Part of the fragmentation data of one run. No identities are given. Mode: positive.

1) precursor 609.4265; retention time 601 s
609.4240; 100
447.3019; 4
389.2590; 3
505.3456; 3
117.0940; 3
181.0877; 2
563.3861; 2
123.0447; 2
137.0611; 2
496.3403; 2
331.2180; 2
438.2952; 2
409.2748; 2
313.2039; 2
197.0834; 1
157.1267; 1
467.3241; 1
255.1262; 1

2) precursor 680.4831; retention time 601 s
117.0944; 100
175.1366; 87
447.3030; 82
468.3093; 77
439.2878; 75
497.3322; 67
389.2594; 66
410.2667; 60
678.4518; 56
505.3456; 56
409.2756; 54
115.0784; 53
526.3527; 52
380.2551; 49
99.0827; 49
391.2397; 48
233.1819; 44
449.2839; 44

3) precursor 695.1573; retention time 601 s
389.2596; 100
175.1366; 94
447.3029; 93
117.0932; 91
432.2787; 77
409.2748; 76
693.4619; 73
505.3476; 72
403.2563; 67
133.0892; 66
490.3227; 66
461.2995; 63
233.1801; 62
621.4342; 62
563.3862; 61
548.3661; 59
519.3433; 58
673.1312; 57

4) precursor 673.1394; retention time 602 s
673.1359; 100
671.4515; 7
447.3029; 4
117.0949; 3
389.2599; 3
175.1371; 3
505.3498; 2
563.3897; 2
621.4311; 2
671.5759; 2
446.2979; 2
417.2718; 1
115.0787; 1
157.1260; 1
233.1806; 1
405.2587; 1
504.3384; 1
475.3190; 1

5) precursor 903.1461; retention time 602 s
903.1458; 100
621.4339; 3
447.3032; 3
563.3906; 2
505.3476; 2
679.4777; 2
795.5644; 2
737.5184; 2
175.1373; 2
389.2613; 2
117.0947; 2
901.6411; 2
843.9120; 1
853.6027; 1
157.1277; 1
186.1294; 1
622.4374; 1
680.4797; 1

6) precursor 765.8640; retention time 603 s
765.8621; 100
117.0938; 2
175.1379; 2
157.1261; 1
99.0831; 1
447.3067; 1
133.0896; 1
505.3421; 1
621.4268; 1
123.0451; 1
233.1825; 1
563.3856; 1
87.0471; 1
737.5197; 1
411.2591; 1
177.1185; 1
763.5090; 1
763.2667; 1

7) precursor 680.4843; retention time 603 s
447.3032; 100
117.0939; 93
497.3327; 91
505.3464; 76
389.2610; 74
439.2921; 69
410.2669; 64
175.1377; 62
468.3133; 60
621.4322; 56
563.3925; 54
391.2409; 54
351.2306; 54
123.0452; 49
409.2758; 49
197.0836; 47
526.3536; 43
438.2965; 42

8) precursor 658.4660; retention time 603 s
658.4606; 100
117.0944; 4
175.1379; 4
447.3044; 3
389.2617; 3
123.0458; 2
505.3472; 2
329.1644; 2
656.4397; 2
656.9390; 2
233.1807; 2
563.3901; 2
209.0838; 2
621.4315; 2
656.6870; 2
87.0468; 2
371.2497; 2
419.2710; 2

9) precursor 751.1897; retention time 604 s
751.1876; 100
117.0944; 2
175.1373; 2
157.1261; 1
447.3023; 1
505.3430; 1
133.0893; 1
99.0832; 1
115.0783; 1
87.0471; 1
563.3831; 1
177.1182; 1
679.4756; 1
389.2574; 1
123.0446; 1
233.1812; 1
737.5222; 1
607.4171; 1

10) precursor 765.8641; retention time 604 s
765.8631; 100
117.0942; 2
447.3029; 2
505.3442; 1
175.1369; 1
621.4282; 1
737.5230; 1
563.3861; 1
99.0839; 1
679.4789; 1
393.2208; 1
157.1272; 1
87.0474; 1
440.2816; 1
469.3002; 1
556.3643; 1
411.2570; 1
133.0898; 1

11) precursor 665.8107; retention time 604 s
447.3057; 100
117.0947; 98
389.2604; 97
175.1378; 74
409.2774; 73
475.3168; 69
123.0449; 68
446.2959; 66
417.2758; 62
505.3471; 56
563.3930; 53
496.3372; 48
438.2997; 48
533.3588; 47
388.2527; 47
504.3382; 46
380.2584; 44
347.2131; 44

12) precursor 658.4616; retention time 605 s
658.4597; 100
447.3044; 3
389.2612; 3
117.0939; 2
621.4320; 2
175.1371; 2
424.2821; 2
505.3454; 2
453.3048; 2
395.2608; 2
419.2711; 2
651.4449; 2
115.0784; 1
563.3865; 1
482.3260; 1
477.3151; 1
181.0875; 1
157.1256; 1

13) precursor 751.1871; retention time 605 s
751.1860; 100
117.0950; 2
447.3015; 2
679.4771; 2
505.3382; 2
621.4280; 1
175.1372; 1
389.2560; 1
563.3785; 1
133.0896; 1
737.5219; 1
115.0783; 1
99.0829; 1
157.1257; 1
476.3071; 1
233.1795; 1
87.0469; 1
186.1290; 1

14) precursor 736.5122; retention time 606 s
736.5105; 100
175.1370; 2
117.0941; 2
133.0891; 1
115.0787; 1
157.1261; 1
233.1803; 1
447.3046; 1
197.0835; 1
563.3897; 1
439.2883; 1
99.0833; 1
621.4294; 1
389.2582; 1
123.0461; 1
679.4722; 1
526.3523; 1
87.0469; 1

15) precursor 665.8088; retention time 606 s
447.3044; 100
389.2619; 87
505.3469; 82
117.0943; 81
175.1373; 73
446.2959; 73
409.2760; 72
123.0452; 71
504.3401; 67
197.0830; 63
405.2595; 62
475.3147; 61
563.3887; 59
380.2538; 55
467.3199; 52
137.0615; 51
463.2988; 50
347.2125; 50

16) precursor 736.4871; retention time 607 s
736.4849; 100
117.0900; 2
175.1319; 2
99.0806; 2
447.2886; 1
505.3296; 1
679.4509; 1
483.2994; 1
425.2573; 1
563.3713; 1
389.2466; 1
233.1728; 1
621.4106; 1
123.0404; 1
133.0849; 1
157.1211; 1
409.2624; 1
396.2376; 1

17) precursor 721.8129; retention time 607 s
721.8100; 100
719.2087; 7
719.4592; 6
718.9576; 5
719.7099; 4
117.0903; 2
175.1316; 2
719.9622; 2
133.0853; 2
505.3274; 2
233.1727; 2
99.0801; 1
157.1213; 1
115.0745; 1
447.2889; 1
389.2470; 1
123.0407; 1
87.0434; 1

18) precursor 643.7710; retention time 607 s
643.7618; 100
123.0411; 4
389.2474; 3
117.0907; 3
447.2896; 3
209.0768; 3
505.3295; 3
175.1324; 3
197.0777; 3
137.0569; 3
329.1530; 2
563.3708; 2
491.3145; 2
233.1739; 2
181.0819; 2
255.1193; 2
211.0922; 2
313.1943; 2

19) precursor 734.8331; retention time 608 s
731.4780; 100
731.1413; 89
731.8116; 78
117.0899; 44
175.1317; 32
447.2894; 31
505.3300; 29
621.4120; 27
732.1476; 24
563.3684; 22
157.1208; 21
679.4545; 20
483.2983; 19
389.2463; 18
454.2793; 18
541.3425; 18
99.0801; 17
233.1730; 17

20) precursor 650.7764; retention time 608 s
447.2862; 100
389.2496; 92
409.2629; 83
117.0902; 82
453.2875; 79
137.0558; 78
419.2575; 76
563.3712; 71
482.3079; 68
424.2668; 68
329.1549; 66
395.2472; 65
181.0811; 64
123.0400; 62
175.1327; 59
371.2366; 56
505.3256; 56
511.3292; 55

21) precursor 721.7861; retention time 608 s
721.7841; 100
719.4341; 3
719.1842; 3
117.0855; 2
718.9336; 2
719.6862; 2
175.1252; 2
447.2703; 2
679.4243; 1
389.2361; 1
505.3123; 1
719.9366; 1
157.1149; 1
233.1645; 1
490.2905; 1
115.0707; 1
403.2301; 1
461.2688; 1

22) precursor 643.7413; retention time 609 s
643.7389; 100
117.0859; 3
563.3524; 3
505.3111; 3
447.2716; 2
329.1423; 2
123.0372; 2
389.2346; 2
175.1255; 2
181.0762; 2
438.2664; 2
433.2552; 2
431.2606; 2
402.2383; 1
137.0510; 1
197.0704; 1
209.0708; 1
621.3954; 1

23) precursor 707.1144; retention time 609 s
707.1089; 100
117.0857; 3
175.1252; 3
108.0813; 2
621.3904; 2
447.2743; 2
505.3116; 2
704.1721; 2
99.0767; 2
115.0709; 2
389.2339; 2
157.1152; 1
424.2508; 1
381.2162; 1
679.4299; 1
133.0798; 1
123.0366; 1
197.0721; 1

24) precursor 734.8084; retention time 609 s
731.4487; 100
731.1158; 94
731.7830; 66
117.0858; 46
447.2729; 34
732.1202; 32
425.2417; 29
563.3504; 28
505.3105; 27
389.2356; 26
175.1253; 24
621.3909; 23
512.2998; 22
454.2620; 21
483.2834; 20
679.4302; 19
541.3194; 19
570.3389; 17

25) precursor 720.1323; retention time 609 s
716.7758; 100
716.4401; 79
717.1091; 67
117.0860; 37
505.3103; 30
447.2712; 26
175.1262; 25
679.4288; 25
461.2682; 24
717.4432; 23
389.2347; 22
621.3898; 22
563.3500; 21
157.1149; 18
490.2875; 17
519.3078; 16
233.1637; 16
133.0809; 15

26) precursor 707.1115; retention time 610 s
707.1088; 100
175.1247; 2
447.2699; 2
117.0863; 2
563.3491; 2
505.3125; 2
389.2349; 2
157.1166; 2
621.3857; 1
468.2793; 1
233.1647; 1
679.4269; 1
410.2377; 1
115.0702; 1
497.2984; 1
438.2658; 1
123.0355; 1
197.0689; 1

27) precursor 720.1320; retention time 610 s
716.4401; 100
716.7741; 94
717.1088; 69
117.0860; 38
447.2711; 36
505.3106; 31
175.1252; 29
621.3908; 27
717.4394; 27
679.4293; 27
563.3496; 27
490.2906; 24
432.2493; 23
389.2327; 23
133.0806; 23
519.3097; 21
461.2697; 21
548.3240; 20

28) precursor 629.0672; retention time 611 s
629.0632; 100
627.3782; 6
447.2744; 4
389.2330; 3
563.3504; 3
621.3925; 3
123.0365; 3
505.3130; 3
117.0866; 3
329.1414; 2
467.2850; 2
627.4973; 2
175.1239; 2
313.1834; 2
438.2679; 2
409.2481; 2
255.1088; 2
380.2290; 2

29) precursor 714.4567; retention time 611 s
117.0861; 100
175.1246; 98
490.2877; 88
447.2718; 85
461.2683; 81
519.3088; 80
679.4295; 74
505.3095; 72
389.2336; 71
409.2470; 69
432.2491; 68
438.2678; 68
403.2309; 65
621.3885; 62
377.1987; 58
548.3271; 58
374.2118; 57
563.3506; 54

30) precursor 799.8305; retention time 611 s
799.8290; 100
117.0858; 2
157.1146; 1
175.1253; 1
99.0761; 1
133.0801; 1
123.0371; 1
468.2760; 1
87.0408; 1
177.1048; 1
461.2706; 1
115.0701; 1
563.3449; 1
767.4781; 1
651.4004; 1
469.2675; 1
797.4883; 1
519.3042; 1

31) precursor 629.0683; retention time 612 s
629.0667; 100
447.2747; 4
627.3830; 3
505.3152; 3
621.3950; 3
389.2376; 3
563.3537; 3
117.0868; 3
627.4996; 2
409.2520; 2
123.0376; 2
438.2671; 2
175.1262; 2
622.3964; 2
467.2915; 2
496.3081; 2
329.1463; 1
233.1654; 1

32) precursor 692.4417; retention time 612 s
692.4373; 100
117.0869; 3
505.3107; 2
175.1252; 2
563.3548; 2
621.3900; 2
389.2345; 2
475.2875; 2
447.2742; 2
123.0368; 1
446.2655; 1
417.2480; 1
329.1439; 1
108.0824; 1
679.4308; 1
115.0701; 1
233.1653; 1
405.2292; 1

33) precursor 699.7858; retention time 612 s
697.4232; 100
697.1749; 96
696.9214; 66
697.6768; 59
117.0866; 56
410.2421; 44
447.2739; 43
497.2976; 42
409.2507; 40
175.1259; 39
389.2358; 34
505.3149; 34
391.2124; 34
439.2603; 32
123.0369; 31
468.2779; 30
526.3171; 30
621.3907; 29

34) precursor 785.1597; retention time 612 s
785.1573; 100
117.0864; 2
99.0763; 2
175.1257; 1
115.0708; 1
133.0802; 1
157.1168; 1
123.0373; 1
461.2710; 1
475.2840; 1
446.2637; 1
419.2444; 1
505.3084; 1
504.3044; 1
417.2425; 1
512.3025; 1
87.0405; 1
783.4795; 1

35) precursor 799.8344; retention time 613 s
799.8328; 100
117.0866; 2
175.1264; 2
133.0807; 1
99.0767; 1
447.2716; 1
563.3519; 1
621.3876; 1
233.1647; 1
505.3077; 1
87.0401; 1
137.0499; 1
433.2505; 1
636.3757; 1
157.1153; 1
549.3193; 1
607.3699; 1
520.3001; 1

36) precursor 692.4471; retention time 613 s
692.4450; 100
117.0879; 3
505.3179; 2
447.2811; 2
446.2711; 2
389.2390; 2
175.1275; 2
563.3593; 2
504.3122; 2
679.4402; 2
621.3958; 1
417.2512; 1
409.2546; 1
475.2906; 1
388.2329; 1
405.2332; 1
467.2955; 1
115.0731; 1

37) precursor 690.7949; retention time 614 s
389.2379; 100
447.2802; 95
175.1278; 94
117.0877; 94
621.3988; 86
505.3163; 78
687.4341; 67
679.4402; 66
446.2729; 65
563.3574; 62
329.1466; 58
409.2536; 55
417.2545; 48
687.7733; 48
115.0724; 46
438.2738; 46
504.3109; 46
475.2908; 45

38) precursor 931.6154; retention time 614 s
931.6136; 100
679.4377; 3
737.4803; 3
621.4002; 3
447.2799; 2
877.5511; 2
505.3192; 2
117.0880; 2
795.5172; 2
563.3610; 2
389.2408; 2
877.8862; 2
878.2222; 2
853.5564; 2
175.1276; 1
186.1187; 1
157.1178; 1
911.6034; 1

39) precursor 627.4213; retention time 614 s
447.2787; 100
621.3986; 98
505.3181; 76
389.2394; 73
438.2737; 69
563.3580; 58
624.0153; 52
409.2540; 52
380.2354; 49
123.0391; 43
467.2938; 42
496.3135; 39
175.1275; 38
313.1883; 37
525.3328; 34
329.1474; 33
117.0876; 32
409.7559; 32

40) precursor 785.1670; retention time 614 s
785.1655; 100
117.0877; 2
175.1280; 2
679.4333; 1
157.1184; 1
563.3539; 1
447.2764; 1
505.3112; 1
115.0724; 1
99.0783; 1
133.0830; 1
389.2367; 1
621.3917; 1
87.0415; 1
440.2578; 1
123.0388; 1
781.5077; 1
233.1686; 1

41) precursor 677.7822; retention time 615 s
677.7786; 100
675.1785; 12
675.4291; 10
674.9280; 7
675.6796; 6
117.0892; 3
447.2838; 3
505.3248; 3
389.2451; 2
675.9321; 2
175.1299; 2
482.3061; 2
115.0733; 2
621.4078; 2
108.0845; 2
361.2144; 1
563.3690; 1
676.1799; 1

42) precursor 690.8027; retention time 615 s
389.2443; 100
447.2846; 99
505.3256; 92
687.4429; 91
117.0895; 88
175.1302; 78
563.3678; 74
409.2586; 72
687.7772; 71
533.3371; 66
417.2575; 65
446.2802; 64
679.4479; 61
438.2807; 60
621.4058; 60
405.2423; 59
475.2950; 58
687.1111; 56

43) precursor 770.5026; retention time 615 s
770.5013; 100
117.0892; 2
175.1304; 1
157.1197; 1
621.4021; 1
99.0786; 1
505.3180; 1
447.2765; 1
679.4451; 1
389.2399; 1
563.3572; 1
233.1715; 1
534.3298; 1
737.4860; 1
115.0735; 1
446.2752; 1
454.2743; 1
87.0431; 1

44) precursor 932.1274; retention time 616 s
932.1280; 100
679.4487; 3
877.9001; 3
737.4871; 2
563.3638; 2
621.4087; 2
447.2840; 2
505.3253; 2
878.2386; 2
877.5644; 2
389.2449; 2
795.5261; 2
117.0897; 2
175.1299; 2
853.5751; 1
186.1218; 1
157.1184; 1
233.1705; 1

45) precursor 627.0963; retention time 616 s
389.2430; 100
621.4082; 90
505.3258; 85
447.2856; 83
563.3663; 79
438.2797; 65
624.0208; 62
380.2409; 52
409.2609; 51
117.0890; 50
467.3015; 46
496.3217; 46
181.0811; 45
175.1292; 41
329.1520; 41
137.0540; 40
123.0406; 40
467.8030; 39

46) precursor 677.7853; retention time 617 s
677.7839; 100
675.1825; 5
675.4352; 4
674.9320; 3
675.6834; 3
447.2889; 3
389.2488; 2
621.4117; 2
424.2674; 2
117.0900; 2
438.2812; 2
563.3693; 2
453.2866; 1
505.3318; 1
409.2633; 1
511.3316; 1
395.2466; 1
419.2605; 1

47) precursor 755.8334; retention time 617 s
755.8322; 100
117.0899; 2
175.1304; 1
133.0844; 1
157.1220; 1
99.0809; 1
115.0750; 1
621.4066; 1
447.2904; 1
505.3293; 1
233.1734; 1
467.3010; 1
737.4957; 1
475.3002; 1
497.3159; 1
439.2784; 1
454.2768; 1
483.3008; 1

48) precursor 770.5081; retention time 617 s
770.5078; 100
117.0904; 2
621.4031; 2
679.4505; 2
505.3207; 2
175.1316; 2
563.3604; 2
389.2440; 1
447.2829; 1
418.2510; 1
534.3321; 1
476.2911; 1
438.2813; 1
737.4896; 1
409.2644; 1
755.4788; 1
233.1726; 1
115.0743; 1

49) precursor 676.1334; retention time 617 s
447.2884; 100
621.4128; 84
117.0904; 84
505.3315; 79
563.3704; 79
175.1311; 75
389.2480; 68
424.2664; 66
651.4218; 64
419.2560; 60
482.3092; 56
438.2849; 56
467.3028; 55
453.2895; 52
477.3021; 51
593.3790; 48
535.3386; 48
380.2422; 47

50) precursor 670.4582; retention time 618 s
419.2584; 100
447.2896; 93
409.2635; 91
424.2692; 87
453.2887; 87
389.2476; 86
482.3098; 82
175.1315; 81
117.0899; 77
438.2830; 75
477.2980; 70
505.3324; 70
395.2470; 67
123.0402; 63
511.3309; 61
366.2251; 60
380.2449; 60
467.3044; 60

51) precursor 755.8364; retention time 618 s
755.8347; 100
117.0911; 2
99.0813; 1
737.4982; 1
447.2917; 1
115.0762; 1
483.2993; 1
425.2592; 1
175.1314; 1
454.2784; 1
389.2503; 1
505.3312; 1
679.4539; 1
621.4159; 1
380.2423; 1
157.1222; 1
233.1744; 1
409.2668; 1

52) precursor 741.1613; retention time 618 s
741.1594; 100
117.0903; 2
175.1320; 1
737.4931; 1
621.4135; 1
115.0759; 1
447.2910; 1
157.1200; 1
505.3281; 1
432.2684; 1
133.0855; 1
87.0449; 1
519.3270; 1
563.3738; 1
233.1737; 1
461.2878; 1
99.0798; 1
197.0777; 1

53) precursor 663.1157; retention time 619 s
663.1106; 100
447.2868; 3
117.0908; 3
505.3324; 2
175.1322; 2
563.3675; 2
389.2499; 2
460.2975; 2
123.0416; 2
431.2770; 2
409.2638; 2
607.3990; 2
438.2843; 2
621.4096; 2
197.0783; 2
491.3177; 2
402.2588; 2
137.1063; 1

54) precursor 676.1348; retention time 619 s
117.0911; 100
447.2879; 96
505.3313; 91
389.2494; 82
621.4177; 80
419.2598; 73
329.1553; 72
453.2895; 70
563.3715; 69
438.2834; 66
409.2624; 66
395.2477; 66
511.3308; 65
477.3026; 60
197.0779; 59
380.2439; 58
175.1322; 58
123.0420; 51

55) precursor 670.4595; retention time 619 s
447.2916; 100
424.2694; 87
123.0419; 80
438.2847; 74
389.2490; 69
453.2891; 69
361.2168; 66
329.1553; 65
395.2491; 64
137.0569; 64
419.2589; 62
505.3304; 61
117.0905; 61
380.2410; 61
563.3726; 59
482.3105; 52
467.3065; 51
621.4142; 50

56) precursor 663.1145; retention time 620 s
663.1130; 100
447.2902; 2
389.2496; 2
431.2783; 2
117.0908; 2
621.4178; 2
505.3328; 2
438.2867; 2
123.0419; 2
433.2757; 1
460.2979; 1
489.3160; 1
563.3751; 1
402.2578; 1
409.2658; 1
518.3409; 1
607.3980; 1
175.1323; 1

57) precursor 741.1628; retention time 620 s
741.1614; 100
117.0910; 2
447.2933; 1
175.1334; 1
679.4564; 1
461.2894; 1
737.4966; 1
389.2480; 1
115.0749; 1
519.3303; 1
548.3521; 1
403.2479; 1
621.4163; 1
432.2663; 1
505.3332; 1
563.3722; 1
490.3100; 1
233.1749; 1

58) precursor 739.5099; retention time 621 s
736.1537; 100
735.8184; 89
736.4861; 76
117.0914; 39
736.8199; 32
737.4962; 31
175.1328; 31
490.3105; 27
447.2908; 26
157.1221; 22
505.3309; 22
679.4557; 21
233.1742; 21
519.3316; 21
621.4154; 19
389.2497; 18
115.0758; 18
432.2684; 18

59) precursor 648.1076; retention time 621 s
648.1024; 100
447.2910; 4
389.2507; 4
505.3336; 4
621.4171; 4
409.2643; 3
563.3751; 3
175.1322; 3
467.3080; 3
329.1552; 3
438.2849; 3
117.0900; 2
438.7879; 2
115.0764; 2
123.0413; 2
380.2455; 2
99.0802; 2
157.1221; 2

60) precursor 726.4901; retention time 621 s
726.4879; 100
722.9675; 2
117.0909; 2
723.2217; 2
723.4760; 2
468.2969; 1
175.1339; 1
497.3188; 1
563.3789; 1
679.4601; 1
439.2772; 1
505.3329; 1
621.4151; 1
447.2928; 1
389.2518; 1
157.1224; 1
115.0762; 1
526.3386; 1

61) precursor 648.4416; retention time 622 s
648.4395; 100
447.2921; 4
621.4171; 3
505.3334; 3
389.2510; 3
117.0907; 3
438.2872; 2
563.3765; 2
467.3084; 2
409.2649; 2
329.1586; 2
496.3310; 2
380.2445; 2
123.0422; 2
331.2097; 1
175.1339; 1
409.7700; 1
137.0580; 1

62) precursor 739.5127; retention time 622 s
736.1526; 100
735.8190; 84
736.4910; 76
679.4576; 38
447.2928; 35
736.8258; 33
737.5020; 33
461.2918; 30
175.1326; 28
519.3326; 27
389.2512; 25
117.0920; 24
505.3351; 24
233.1746; 23
621.4197; 23
490.3099; 23
438.2844; 22
409.2683; 22

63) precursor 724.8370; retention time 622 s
721.4796; 100
722.7203; 99
721.1457; 73
722.4715; 73
721.8134; 69
722.9711; 69
117.0913; 44
723.2200; 43
175.1333; 37
468.3005; 35
447.2908; 35
679.4603; 33
505.3321; 32
526.3426; 32
389.2518; 31
722.1509; 29
497.3202; 29
563.3787; 29

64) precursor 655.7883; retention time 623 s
653.1763; 100
653.4272; 76
652.9255; 66
653.6766; 59
460.3011; 45
431.2767; 44
433.2772; 42
389.2512; 40
117.0912; 37
123.0421; 37
402.2608; 36
447.2944; 33
409.2654; 31
653.9259; 30
375.2336; 28
505.3333; 27
438.2890; 27
491.3193; 26

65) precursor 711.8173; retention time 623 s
711.8143; 100
117.0913; 2
175.1336; 2
447.2924; 2
505.3348; 2
563.3803; 2
99.0809; 1
389.2498; 1
621.4173; 1
446.2852; 1
504.3254; 1
679.4572; 1
157.1222; 1
115.0754; 1
388.2419; 1
533.3501; 1
438.2889; 1
475.3061; 1

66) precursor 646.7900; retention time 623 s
447.2950; 100
621.4195; 85
389.2517; 76
563.3769; 73
505.3355; 70
438.2880; 58
467.3110; 55
409.2656; 54
175.1344; 50
117.0914; 45
380.2475; 43
496.3290; 38
438.7903; 35
467.8118; 32
525.3508; 30
313.2015; 29
157.1225; 28
351.2260; 25

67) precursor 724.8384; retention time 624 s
721.4817; 100
721.1467; 61
721.8151; 55
117.0914; 48
722.4709; 46
722.7233; 44
497.3212; 41
722.9744; 41
409.2667; 36
468.2983; 34
447.2915; 34
679.4599; 34
410.2565; 33
439.2790; 32
505.3329; 31
389.2512; 31
438.2878; 30
621.4206; 29

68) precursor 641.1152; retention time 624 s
438.2881; 100
389.2516; 99
467.3089; 91
447.2944; 89
409.2668; 80
505.3348; 74
380.2451; 58
117.0913; 57
496.3308; 56
563.3793; 54
621.4207; 51
438.7910; 50
175.1339; 49
409.7679; 45
525.3503; 41
467.8082; 40
351.2245; 38
157.1034; 35

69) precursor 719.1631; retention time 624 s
117.0917; 100
439.2774; 87
410.2582; 82
175.1341; 81
447.2943; 78
438.2875; 77
468.2983; 73
505.3343; 66
497.3188; 66
679.4566; 62
467.3042; 60
389.2493; 55
526.3401; 53
663.1151; 52
99.0811; 49
391.2317; 47
621.4169; 45
449.2745; 45

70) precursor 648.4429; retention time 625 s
648.4423; 100
447.2944; 4
389.2527; 3
467.3115; 2
621.4192; 2
563.3797; 2
505.3378; 2
438.2892; 2
409.2695; 2
380.2471; 2
438.7891; 1
117.0920; 1
496.3319; 1
525.3542; 1
467.8122; 1
409.7705; 1
175.1339; 1
331.2108; 1

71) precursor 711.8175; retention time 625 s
711.8159; 100
447.2947; 2
117.0919; 2
389.2521; 1
446.2861; 1
175.1338; 1
475.3080; 1
417.2675; 1
504.3271; 1
438.2870; 1
679.4615; 1
621.4214; 1
505.3358; 1
563.3760; 1
467.3115; 1
533.3519; 1
409.2678; 1
157.1225; 1

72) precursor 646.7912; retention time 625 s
447.2948; 100
563.3777; 92
621.4211; 91
389.2527; 91
467.3083; 83
505.3359; 80
496.3308; 67
438.2889; 66
409.2673; 62
380.2467; 60
117.0928; 58
438.7919; 53
467.8108; 40
329.1570; 39
525.3509; 38
351.2246; 37
496.8335; 37
175.1344; 36

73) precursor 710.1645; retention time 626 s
447.2938; 100
706.8041; 100
117.0921; 96
706.4721; 89
679.4651; 89
563.3786; 86
505.3333; 80
438.2883; 70
475.3075; 69
157.1238; 66
389.2507; 65
695.4597; 65
409.2673; 63
707.1422; 63
175.1335; 61
621.4212; 60
446.2869; 56
533.3492; 53

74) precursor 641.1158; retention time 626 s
447.2948; 100
409.2701; 94
438.2886; 77
389.2538; 76
505.3353; 67
467.3116; 67
380.2478; 64
117.0914; 49
496.3325; 44
563.3778; 41
621.4198; 41
438.7926; 36
175.1335; 35
371.2414; 34
525.3506; 33
467.8117; 31
351.2258; 31
380.7509; 29

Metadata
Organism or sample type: Mus musculus
MS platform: maXis
Preparation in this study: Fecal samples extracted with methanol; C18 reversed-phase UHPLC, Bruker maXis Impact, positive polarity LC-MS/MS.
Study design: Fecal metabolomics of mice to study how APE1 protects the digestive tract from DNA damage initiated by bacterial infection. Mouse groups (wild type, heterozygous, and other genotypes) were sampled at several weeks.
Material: feces
Extract: methanol
Method: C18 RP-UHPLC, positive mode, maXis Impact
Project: SEED Mouse Fecal
MassIVE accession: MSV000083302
